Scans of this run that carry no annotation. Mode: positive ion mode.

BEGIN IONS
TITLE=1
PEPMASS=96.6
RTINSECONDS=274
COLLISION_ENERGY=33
96.9 100
68.9 1
END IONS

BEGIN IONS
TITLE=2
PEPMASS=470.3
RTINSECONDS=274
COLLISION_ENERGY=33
453.3 100
END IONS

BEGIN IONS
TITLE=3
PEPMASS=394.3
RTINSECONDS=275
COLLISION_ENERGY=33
377.1 100
209.1 84
191.1 10
135.1 1
END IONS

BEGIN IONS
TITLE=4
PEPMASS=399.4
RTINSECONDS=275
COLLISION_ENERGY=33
381.3 100
339.3 54
382.3 52
325.3 51
309.3 43
324.2 40
363.2 30
353.3 30
306.5 29
380.3 29
END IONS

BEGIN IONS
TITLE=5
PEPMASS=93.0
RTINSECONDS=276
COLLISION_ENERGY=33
93.0 100
60.9 4
74.8 2
END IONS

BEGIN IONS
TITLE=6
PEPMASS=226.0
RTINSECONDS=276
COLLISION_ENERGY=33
209.1 100
208.2 2
END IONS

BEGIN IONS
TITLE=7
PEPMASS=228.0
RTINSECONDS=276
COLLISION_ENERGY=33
210.0 100
211.1 2
END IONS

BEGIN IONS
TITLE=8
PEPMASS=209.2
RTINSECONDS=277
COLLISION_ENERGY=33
134.1 100
135.0 66
133.1 17
136.1 11
END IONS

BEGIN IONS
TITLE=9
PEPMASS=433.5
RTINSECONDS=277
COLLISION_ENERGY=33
415.2 100
404.6 29
388.2 24
387.0 22
271.4 22
323.0 20
401.3 19
390.5 17
285.1 15
313.5 15
END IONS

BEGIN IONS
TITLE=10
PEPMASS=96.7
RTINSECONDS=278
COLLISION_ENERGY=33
96.9 100
54.8 1
END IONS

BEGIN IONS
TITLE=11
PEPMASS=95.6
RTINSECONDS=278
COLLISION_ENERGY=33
95.9 100
94.9 93
END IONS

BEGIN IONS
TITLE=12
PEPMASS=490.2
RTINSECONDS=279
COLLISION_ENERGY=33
473.3 100
END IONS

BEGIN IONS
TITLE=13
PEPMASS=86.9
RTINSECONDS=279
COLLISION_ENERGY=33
86.8 100
68.9 1
69.9 1
58.0 1
67.9 1
END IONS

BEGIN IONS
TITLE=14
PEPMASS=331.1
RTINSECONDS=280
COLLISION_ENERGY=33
313.3 100
314.1 59
312.1 49
298.3 17
284.2 12
299.2 11
122.0 9
295.2 7
194.0 7
285.1 6
END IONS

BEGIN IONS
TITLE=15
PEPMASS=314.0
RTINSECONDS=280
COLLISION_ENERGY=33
192.1 100
135.0 55
134.1 48
193.1 42
191.5 22
133.0 7
282.2 5
194.1 2
296.3 2
281.2 1
END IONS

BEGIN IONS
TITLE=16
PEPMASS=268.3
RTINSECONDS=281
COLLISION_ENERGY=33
252.1 100
251.2 80
250.1 73
249.1 54
265.3 46
253.1 46
264.3 34
240.3 26
241.2 18
226.1 17
END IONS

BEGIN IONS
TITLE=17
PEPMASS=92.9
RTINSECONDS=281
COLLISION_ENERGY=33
92.9 100
60.7 1
73.0 1
74.0 1
64.0 1
END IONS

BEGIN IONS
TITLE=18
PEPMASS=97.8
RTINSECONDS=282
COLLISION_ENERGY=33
97.9 100
68.9 4
54.9 2
94.9 1
END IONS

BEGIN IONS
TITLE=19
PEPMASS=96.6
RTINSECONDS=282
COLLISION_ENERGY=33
95.9 100
96.9 43
END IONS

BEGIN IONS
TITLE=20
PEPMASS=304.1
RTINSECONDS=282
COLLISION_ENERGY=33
286.9 100
199.2 18
286.3 14
285.5 5
111.0 2
272.0 2
284.7 1
134.0 1
257.2 1
271.0 1
END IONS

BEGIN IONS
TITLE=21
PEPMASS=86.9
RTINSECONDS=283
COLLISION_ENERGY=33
86.9 100
69.0 1
END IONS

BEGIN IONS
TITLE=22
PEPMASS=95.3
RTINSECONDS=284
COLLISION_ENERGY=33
93.9 100
95.0 55
END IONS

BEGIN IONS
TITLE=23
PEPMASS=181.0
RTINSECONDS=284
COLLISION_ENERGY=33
134.0 100
133.0 69
163.0 43
135.1 20
162.2 8
148.9 6
132.0 4
164.2 3
160.9 3
147.9 2
END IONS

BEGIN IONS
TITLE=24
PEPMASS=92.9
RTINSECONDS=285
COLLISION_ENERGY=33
93.0 100
61.0 2
90.9 1
END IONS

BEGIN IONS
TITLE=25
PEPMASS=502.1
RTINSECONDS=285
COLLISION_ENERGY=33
287.2 100
269.3 34
466.7 13
305.2 13
449.3 11
483.6 7
259.3 7
304.5 7
229.2 6
469.3 6
END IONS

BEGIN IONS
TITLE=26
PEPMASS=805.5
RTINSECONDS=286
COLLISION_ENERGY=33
643.4 100
773.5 95
611.5 78
772.7 20
774.5 4
490.3 4
487.4 2
325.2 2
644.4 2
458.5 2
END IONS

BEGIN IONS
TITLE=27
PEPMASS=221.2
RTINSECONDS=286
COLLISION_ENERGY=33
203.1 100
202.2 30
204.1 23
189.0 11
193.2 10
221.2 10
161.1 9
184.8 9
178.2 9
163.1 8
END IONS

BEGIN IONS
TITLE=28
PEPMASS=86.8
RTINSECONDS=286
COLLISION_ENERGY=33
86.9 100
85.9 87
END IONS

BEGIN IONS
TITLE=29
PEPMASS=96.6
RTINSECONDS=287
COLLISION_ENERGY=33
95.8 100
96.9 64
END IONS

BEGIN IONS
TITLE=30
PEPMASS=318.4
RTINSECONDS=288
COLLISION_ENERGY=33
256.3 100
257.4 18
300.3 11
301.3 2
END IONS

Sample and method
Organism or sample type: Nicotiana tabacum
Method: LC-MS positive ion mode, Thermo LTQ
Strain: White Burley
Material: leaf
Title: M-CMV infected Nicotiana tabacum
